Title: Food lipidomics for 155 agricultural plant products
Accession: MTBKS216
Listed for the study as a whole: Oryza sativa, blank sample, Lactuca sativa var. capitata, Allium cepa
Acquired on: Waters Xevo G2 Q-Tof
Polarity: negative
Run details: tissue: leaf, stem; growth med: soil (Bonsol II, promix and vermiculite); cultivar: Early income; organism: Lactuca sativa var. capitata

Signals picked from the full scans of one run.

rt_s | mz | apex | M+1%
127 | 219.846 | 6.3e2 | -
127 | 656.387 | 3.6e2 | -
127 | 195.814 | 3.9e2 | -
127 | 143.863 | 1.7e2 | -
128 | 180.924 | 1.8e2 | -
128 | 696.471 | 1.6e2 | -
128 | 695.446 | 4.6e2 | -
128 | 123.052 | 2.1e2 | -
128 | 693.438 | 1.8e2 | -
128 | 320.719 | 1.7e2 | -
129 | 627.374 | 4.2e2 | -
129 | 601.358 | 2.8e2 | -
130 | 662.336 | 4.9e2 | -
130 | 189.856 | 2.0e2 | -
130 | 600.345 | 4.7e2 | -
130 | 1059.669 | 2.2e2 | -
131 | 1176.742 | 1.8e2 | -
131 | 164.833 | 2.7e2 | -
132 | 663.353 | 4.2e2 | -
132 | 563.341 | 3.7e2 | -
132 | 602.348 | 1.7e2 | -
133 | 197.809 | 6.4e2 | -
133 | 134.864 | 3.0e2 | -
133 | 142.882 | 2.4e2 | -
133 | 221.839 | 2.8e2 | -
133 | 132.865 | 2.3e2 | -
133 | 143.864 | 2.0e2 | -
133 | 134.039 | 2.9e2 | -
133 | 320.724 | 2.5e2 | -
133 | 401.089 | 2.5e2 | -
134 | 122.036 | 2.2e2 | -
134 | 160.843 | 4.8e2 | -
134 | 199.805 | 2.8e2 | -
134 | 693.454 | 5.1e2 | -
135 | 189.857 | 2.2e2 | -
135 | 162.840 | 4.5e2 | -
135 | 144.880 | 1.6e2 | -
135 | 187.861 | 3.3e2 | -
135 | 694.447 | 3.2e2 | -
135 | 210.951 | 1.9e2 | -
136 | 141.865 | 1.7e2 | -
136 | 137.010 | 4.1e2 | -
136 | 160.840 | 4.9e2 | -
136 | 741.451 | 4.0e2 | -
136 | 661.430 | 3.8e2 | -
136 | 134.866 | 3.1e2 | -
136 | 255.824 | 3.0e2 | -
136 | 478.135 | 3.9e2 | -
137 | 141.869 | 2.5e2 | -
137 | 748.473 | 1.9e2 | -
137 | 106.038 | 1.6e2 | -
137 | 221.839 | 4.1e2 | -
137 | 322.714 | 2.0e2 | -
137 | 182.917 | 1.7e2 | -
137 | 812.503 | 3.3e2 | -
137 | 485.280 | 2.2e2 | -
137 | 480.128 | 2.0e2 | -
137 | 696.475 | 2.0e2 | -
137 | 106.041 | 1.8e2 | -
138 | 227.201 | 5.6e2 | -
139 | 630.386 | 2.6e2 | -
139 | 772.475 | 1.8e2 | -
139 | 693.455 | 2.8e2 | -
139 | 462.062 | 1.6e2 | -
140 | 162.841 | 5.1e2 | -
140 | 629.378 | 1.9e2 | -
140 | 136.053 | 1.8e2 | -
140 | 671.468 | 5.5e2 | -
140 | 141.867 | 3.2e2 | -
140 | 697.466 | 1.9e2 | -
141 | 744.425 | 3.1e2 | -
141 | 221.844 | 2.9e2 | -
141 | 707.451 | 2.6e2 | -
141 | 197.809 | 5.7e2 | -
141 | 199.805 | 5.5e2 | -
141 | 610.387 | 3.8e2 | -
141 | 189.856 | 3.1e2 | -
141 | 660.429 | 3.3e2 | -
141 | 257.824 | 2.1e2 | -
141 | 143.865 | 2.0e2 | -
141 | 320.721 | 1.6e2 | -
141 | 195.815 | 4.8e2 | -
141 | 144.879 | 2.6e2 | -
142 | 182.838 | 1.9e2 | -
142 | 197.806 | 6.4e2 | -
142 | 688.420 | 1.9e2 | -
142 | 107.025 | 1.6e2 | -
142 | 322.720 | 3.8e2 | -
142 | 746.469 | 2.5e2 | -
142 | 691.444 | 1.6e2 | -
142 | 693.444 | 4.8e2 | -
142 | 493.286 | 1.7e2 | -
143 | 187.861 | 3.4e2 | -
143 | 669.450 | 2.6e2 | -
143 | 144.883 | 2.4e2 | -
144 | 672.462 | 3.0e2 | -
144 | 662.408 | 1.6e2 | -
144 | 141.863 | 1.8e2 | -
144 | 663.426 | 1.8e2 | -
144 | 673.487 | 1.6e2 | -
145 | 160.845 | 5.1e2 | -
145 | 697.476 | 2.1e2 | -
145 | 637.396 | 3.5e2 | -
145 | 784.467 | 1.8e2 | -
145 | 162.840 | 4.2e2 | -
145 | 221.840 | 3.3e2 | -
145 | 219.848 | 5.7e2 | -
145 | 869.475 | 3.7e2 | -
145 | 607.404 | 3.5e2 | -
145 | 187.864 | 3.2e2 | -
145 | 169.877 | 1.9e2 | -
146 | 137.008 | 2.0e2 | -
146 | 724.495 | 1.9e2 | -
146 | 783.478 | 3.6e2 | -
146 | 717.435 | 2.2e2 | -
146 | 672.479 | 2.6e2 | -
146 | 141.870 | 2.3e2 | -
146 | 164.836 | 1.7e2 | -
146 | 696.471 | 4.1e2 | -
146 | 691.437 | 3.1e2 | -
147 | 659.425 | 2.8e2 | -
147 | 189.854 | 1.7e2 | -
147 | 637.427 | 6.5e2 | -
147 | 219.845 | 4.9e2 | -
147 | 142.884 | 3.0e2 | -
147 | 199.808 | 2.7e2 | -
147 | 221.843 | 2.3e2 | -
147 | 197.813 | 3.9e2 | -
147 | 647.426 | 3.4e2 | -
147 | 662.398 | 2.2e2 | -
148 | 717.424 | 3.4e2 | -
148 | 658.414 | 2.7e2 | -
148 | 758.464 | 1.6e2 | -
148 | 160.841 | 5.5e2 | -
148 | 226.900 | 2.5e2 | -
148 | 322.715 | 3.6e2 | -
149 | 610.368 | 1.6e2 | -
149 | 635.396 | 6.6e2 | -
149 | 663.419 | 2.0e2 | -
149 | 174.956 | 1.7e2 | -
149 | 740.482 | 1.8e2 | -
150 | 106.041 | 2.5e2 | -
150 | 673.462 | 1.8e2 | -
150 | 132.870 | 1.6e2 | -
150 | 664.426 | 1.6e2 | -
150 | 199.805 | 2.4e2 | -
150 | 768.427 | 2.0e2 | -
151 | 646.424 | 6.9e2 | -
151 | 141.870 | 1.8e2 | -
151 | 852.519 | 3.1e2 | 36
151 | 567.357 | 2.7e2 | -
151 | 197.808 | 6.7e2 | -
151 | 636.395 | 5.2e2 | -
152 | 671.464 | 7.0e2 | 49
152 | 143.865 | 1.9e2 | -
152 | 767.455 | 1.9e2 | -
153 | 123.061 | 3.2e2 | -
153 | 664.432 | 1.9e2 | -
153 | 755.449 | 6.7e2 | -
153 | 160.844 | 5.9e2 | -
153 | 162.838 | 4.0e2 | -
153 | 841.493 | 2.9e2 | -
153 | 182.921 | 2.1e2 | -
154 | 750.462 | 5.8e2 | -
154 | 141.869 | 3.2e2 | -
154 | 693.452 | 5.1e2 | -
154 | 221.844 | 3.6e2 | -
154 | 195.815 | 3.4e2 | -
154 | 662.401 | 2.7e2 | -
154 | 132.869 | 2.1e2 | -
154 | 255.823 | 1.9e2 | -
154 | 697.472 | 1.8e2 | -
154 | 751.461 | 1.7e2 | -
155 | 134.038 | 2.4e2 | -
155 | 663.427 | 3.3e2 | -
155 | 849.498 | 2.2e2 | -
155 | 852.537 | 1.8e2 | -
155 | 121.040 | 1.6e2 | -
155 | 854.482 | 4.8e2 | -
155 | 164.835 | 4.1e2 | -
155 | 646.421 | 3.3e2 | -
155 | 187.867 | 1.8e2 | -
156 | 695.456 | 5.6e2 | -
156 | 694.454 | 3.1e2 | -
156 | 855.496 | 2.7e2 | -
156 | 638.387 | 1.8e2 | -
157 | 299.258 | 4.1e2 | -
157 | 852.512 | 2.2e2 | -
157 | 143.866 | 2.1e2 | -
157 | 144.882 | 2.0e2 | -
157 | 197.808 | 5.4e2 | -
157 | 106.040 | 2.7e2 | -
157 | 854.474 | 3.7e2 | -
157 | 697.470 | 1.6e2 | -
158 | 851.521 | 3.8e2 | -
158 | 299.262 | 3.8e2 | -
158 | 904.433 | 1.7e2 | -
158 | 853.491 | 5.8e2 | -
159 | 195.815 | 4.6e2 | -
159 | 855.495 | 4.6e2 | -
159 | 187.862 | 3.1e2 | -
159 | 144.881 | 2.0e2 | -
159 | 660.429 | 1.6e2 | -
159 | 694.461 | 3.8e2 | -
160 | 669.450 | 5.5e2 | -
160 | 121.039 | 1.7e2 | -
160 | 219.848 | 4.1e2 | -
160 | 141.869 | 2.0e2 | -
160 | 1050.527 | 1.8e2 | -
160 | 693.445 | 5.8e2 | -
160 | 109.043 | 6.8e2 | -
160 | 762.246 | 4.0e2 | -
160 | 691.437 | 3.9e2 | -
160 | 160.843 | 3.7e2 | -
160 | 162.840 | 3.2e2 | -
160 | 320.718 | 2.7e2 | -
161 | 671.458 | 6.8e2 | -
161 | 221.844 | 3.8e2 | -
161 | 760.249 | 3.2e2 | -
161 | 134.035 | 2.0e2 | -
161 | 195.813 | 6.3e2 | -
161 | 693.467 | 5.3e2 | -
161 | 951.553 | 5.1e2 | -
161 | 646.426 | 3.6e2 | -
161 | 995.549 | 2.6e2 | -
161 | 763.241 | 2.3e2 | -
161 | 182.837 | 1.6e2 | -
161 | 671.470 | 5.0e2 | -
161 | 987.547 | 4.9e2 | 43
161 | 635.389 | 4.4e2 | -
162 | 1013.568 | 6.5e2 | -
162 | 769.439 | 2.1e2 | -
162 | 1067.533 | 1.8e2 | -
162 | 968.575 | 6.2e2 | 61
162 | 952.573 | 3.8e2 | -
162 | 1008.572 | 2.9e2 | -
162 | 174.953 | 2.8e2 | -
162 | 691.422 | 2.0e2 | -
162 | 1005.537 | 2.8e2 | -
162 | 141.863 | 1.6e2 | -
162 | 731.453 | 5.2e2 | -
163 | 696.474 | 2.8e2 | -
163 | 1015.573 | 3.9e2 | -
163 | 1065.539 | 2.7e2 | -
163 | 762.262 | 2.3e2 | -
163 | 732.449 | 2.6e2 | -
163 | 874.547 | 2.6e2 | -
164 | 760.258 | 3.1e2 | -
164 | 1030.565 | 2.4e2 | -
164 | 637.390 | 2.3e2 | -
164 | 195.810 | 6.7e2 | -
164 | 199.806 | 5.2e2 | -
164 | 1014.579 | 4.1e2 | -
164 | 112.992 | 2.1e2 | -
164 | 693.442 | 4.5e2 | -
164 | 199.801 | 6.4e2 | -
164 | 141.869 | 1.8e2 | -
165 | 187.862 | 3.7e2 | -
165 | 848.525 | 3.1e2 | -
165 | 875.547 | 2.0e2 | -
166 | 160.843 | 4.2e2 | -
166 | 849.499 | 2.5e2 | -
166 | 136.054 | 1.6e2 | -
166 | 798.505 | 7.0e2 | -
166 | 162.840 | 6.2e2 | -
166 | 144.882 | 2.7e2 | -
166 | 697.480 | 2.5e2 | -
166 | 757.458 | 1.6e2 | -
167 | 671.471 | 6.7e2 | -
167 | 858.442 | 2.8e2 | -
167 | 123.058 | 1.6e2 | -
167 | 645.421 | 2.7e2 | -
167 | 831.486 | 3.2e2 | -
167 | 838.514 | 2.0e2 | -
167 | 828.509 | 1.8e2 | -
167 | 221.847 | 2.4e2 | -
168 | 696.473 | 3.5e2 | -
168 | 762.493 | 2.7e2 | -
168 | 757.470 | 3.0e2 | -
168 | 855.496 | 3.3e2 | -
168 | 831.496 | 3.1e2 | -
169 | 322.721 | 2.1e2 | -
169 | 160.839 | 4.0e2 | -
169 | 827.521 | 2.8e2 | -
169 | 635.394 | 1.8e2 | -
170 | 691.433 | 3.2e2 | -
170 | 693.454 | 5.2e2 | -
170 | 144.885 | 2.2e2 | -
170 | 127.053 | 1.7e2 | -
170 | 830.531 | 2.0e2 | -
170 | 125.038 | 2.0e2 | -
170 | 827.501 | 2.2e2 | -
170 | 164.835 | 1.6e2 | -
171 | 671.459 | 6.0e2 | -
171 | 831.516 | 2.0e2 | -
171 | 551.366 | 3.9e2 | -
171 | 793.432 | 2.8e2 | -
171 | 786.498 | 3.7e2 | -
171 | 199.807 | 4.9e2 | -
171 | 160.844 | 4.2e2 | -
171 | 123.055 | 2.1e2 | -
172 | 996.559 | 1.7e2 | -
172 | 997.562 | 6.8e2 | -
172 | 144.878 | 2.5e2 | -
172 | 918.576 | 2.3e2 | -
172 | 882.546 | 1.6e2 | -
172 | 762.248 | 3.4e2 | -
173 | 945.600 | 2.4e2 | -
173 | 670.463 | 1.7e2 | -
173 | 760.263 | 5.1e2 | -
173 | 944.580 | 5.1e2 | -
173 | 759.472 | 3.0e2 | -
173 | 672.465 | 2.8e2 | -
173 | 849.513 | 2.7e2 | -
173 | 928.597 | 1.6e2 | -
173 | 697.482 | 2.7e2 | -
173 | 999.586 | 2.2e2 | -
173 | 219.847 | 5.4e2 | -
173 | 788.505 | 2.5e2 | -
174 | 671.468 | 6.7e2 | -
174 | 954.501 | 4.0e2 | -
174 | 162.840 | 3.7e2 | -
174 | 833.501 | 3.4e2 | -
174 | 924.536 | 2.9e2 | -
174 | 1049.535 | 2.2e2 | -
174 | 694.460 | 2.2e2 | -
174 | 859.543 | 2.2e2 | -
174 | 418.067 | 1.7e2 | -
174 | 977.484 | 1.7e2 | -
174 | 635.395 | 1.6e2 | -
174 | 945.578 | 3.4e2 | -
174 | 416.066 | 1.6e2 | -
174 | 1015.578 | 2.3e2 | -
174 | 831.499 | 5.8e2 | -
174 | 219.843 | 5.7e2 | -
174 | 669.457 | 3.5e2 | -
175 | 842.474 | 5.0e2 | -
175 | 180.842 | 6.3e2 | -
175 | 944.592 | 3.2e2 | -
175 | 106.042 | 2.1e2 | -
175 | 997.579 | 5.8e2 | 38
175 | 320.715 | 1.6e2 | -
176 | 1597.832 | 2.0e2 | -
176 | 870.517 | 1.8e2 | -
176 | 853.531 | 6.8e2 | -
176 | 776.494 | 1.9e2 | -
176 | 847.514 | 1.7e2 | -
176 | 987.552 | 1.6e2 | -
176 | 695.471 | 7.0e2 | -
176 | 502.112 | 2.7e2 | -
176 | 874.538 | 2.5e2 | -
176 | 122.036 | 1.7e2 | -
177 | 775.497 | 4.7e2 | -
177 | 833.515 | 6.2e2 | -
177 | 875.526 | 2.5e2 | -
177 | 160.840 | 2.3e2 | -
177 | 828.490 | 4.1e2 | -
177 | 144.882 | 1.9e2 | -
177 | 866.528 | 1.9e2 | -
178 | 257.818 | 2.0e2 | -
178 | 670.465 | 1.6e2 | -
178 | 199.808 | 3.8e2 | -
178 | 123.057 | 2.6e2 | -
178 | 885.471 | 1.8e2 | -
179 | 829.525 | 6.7e2 | -
179 | 124.053 | 2.6e2 | -
179 | 255.826 | 1.7e2 | -
179 | 768.486 | 1.6e2 | -
179 | 832.510 | 6.4e2 | -
179 | 281.249 | 4.7e2 | -
179 | 873.552 | 3.0e2 | -
179 | 854.522 | 2.5e2 | -
179 | 694.447 | 1.9e2 | -
179 | 844.521 | 1.7e2 | -
179 | 857.532 | 3.6e2 | -
179 | 320.721 | 2.1e2 | -
179 | 672.460 | 2.0e2 | 58
179 | 828.507 | 1.9e2 | -
179 | 1026.643 | 3.4e2 | -
179 | 865.521 | 2.5e2 | -
179 | 606.406 | 2.1e2 | -
179 | 850.520 | 1.7e2 | -
180 | 997.560 | 2.0e2 | -
180 | 219.843 | 4.3e2 | -
180 | 617.406 | 3.0e2 | -
180 | 182.834 | 1.8e2 | -
181 | 199.805 | 5.7e2 | -
181 | 836.513 | 4.3e2 | -
181 | 221.842 | 3.2e2 | -
181 | 691.424 | 3.1e2 | -
181 | 255.819 | 2.9e2 | -
181 | 144.883 | 2.1e2 | -
181 | 134.036 | 1.7e2 | -
181 | 162.840 | 3.7e2 | -
181 | 257.818 | 2.0e2 | -
182 | 127.052 | 2.1e2 | -
182 | 760.254 | 3.4e2 | -
182 | 900.582 | 1.7e2 | -
182 | 697.469 | 1.6e2 | -
182 | 912.600 | 3.5e2 | -
